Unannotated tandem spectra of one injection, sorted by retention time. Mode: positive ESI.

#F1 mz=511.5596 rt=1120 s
peak_list <- data.frame(mz = c(491.9002, 494.0010, 385.0738, 497.6745, 432.4421, 494.7277, 469.9870, 501.5132, 413.0915, 467.2003, 473.5663, 484.7162, 445.8667, 365.9734),
  intensity = c(1000, 767, 673, 638, 608, 573, 544, 500, 438, 392, 374, 367, 365, 364))

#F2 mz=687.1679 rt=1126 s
peak_list <- data.frame(mz = c(496.9538, 668.3276, 497.9763, 608.8336, 595.5083, 642.8975, 589.0322, 627.6508, 647.3967, 627.2482, 639.7166, 361.8245, 586.6691, 626.8616),
  intensity = c(1000, 393, 297, 248, 232, 217, 209, 199, 191, 182, 179, 178, 165, 164))

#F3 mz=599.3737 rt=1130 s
peak_list <- data.frame(mz = c(542.7370, 431.2098, 555.2271, 553.0818, 576.3533, 552.4694, 467.0207, 584.2111, 467.2621, 497.6779, 584.5344, 491.1157, 569.3983, 580.0217),
  intensity = c(1000, 636, 633, 558, 522, 500, 423, 404, 386, 374, 372, 371, 365, 353))

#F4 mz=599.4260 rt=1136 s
peak_list <- data.frame(mz = c(542.7498, 555.1296, 493.2270, 584.9542, 580.1188, 583.7094, 553.7855, 471.5423, 327.0538, 567.7404, 405.0891, 511.2650, 574.7405, 523.4287),
  intensity = c(1000, 791, 598, 574, 567, 555, 516, 463, 460, 386, 382, 375, 370, 317))

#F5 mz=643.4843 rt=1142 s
peak_list <- data.frame(mz = c(640.3470, 598.7406, 552.2405, 550.9282, 640.7222, 526.5216, 195.9583, 498.1457, 602.7708, 527.2367, 557.7983, 624.5164, 625.4853, 405.2045),
  intensity = c(1000, 494, 311, 180, 175, 167, 121, 100, 69, 52, 46, 46, 41, 40))

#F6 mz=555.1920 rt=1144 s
peak_list <- data.frame(mz = c(442.7720, 531.2092, 475.0218, 294.1471, 455.0965, 299.2407, 553.5222, 533.3885, 538.3038, 319.9901, 349.0846, 537.2815, 517.9282, 520.4908),
  intensity = c(1000, 643, 574, 540, 466, 464, 438, 400, 398, 341, 329, 298, 254, 218))

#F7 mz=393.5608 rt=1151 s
peak_list <- data.frame(mz = c(268.1544, 269.0027, 267.1435, 251.0950, 295.1264, 228.1615, 335.2739, 375.2476, 297.1297, 323.2478, 197.0529, 283.1663, 309.2319, 207.0918),
  intensity = c(1000, 278, 189, 171, 170, 159, 159, 135, 129, 125, 122, 120, 114, 111))

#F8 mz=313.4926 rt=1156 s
peak_list <- data.frame(mz = c(111.0734, 269.2719, 109.1008, 297.1154, 138.0841, 266.9906, 309.1466, 103.0528, 124.0839, 137.0814, 238.2089, 276.8967, 268.1150, 306.1157),
  intensity = c(1000, 929, 738, 633, 611, 497, 471, 425, 415, 337, 323, 320, 314, 313))

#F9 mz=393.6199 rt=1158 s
peak_list <- data.frame(mz = c(268.1326, 269.0113, 335.1374, 211.1019, 311.0828, 380.8344, 251.1240, 356.7573, 337.3356, 375.6530, 266.0565, 377.1467, 270.1733, 215.1471),
  intensity = c(1000, 367, 365, 275, 265, 218, 215, 209, 169, 167, 164, 156, 155, 144))

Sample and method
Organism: Fungi
Mass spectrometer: amaZon X
Preparation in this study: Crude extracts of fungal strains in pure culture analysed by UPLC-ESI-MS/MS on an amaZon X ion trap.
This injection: material: crude extract of pure fungal culture; method: UPLC-ESI-MS/MS, amaZon X; setting: root endosphere isolate
Title: Metabolomics-based chemotaxonomy of root endophytic fungi - UPLC-ESI-MS/MS dataset
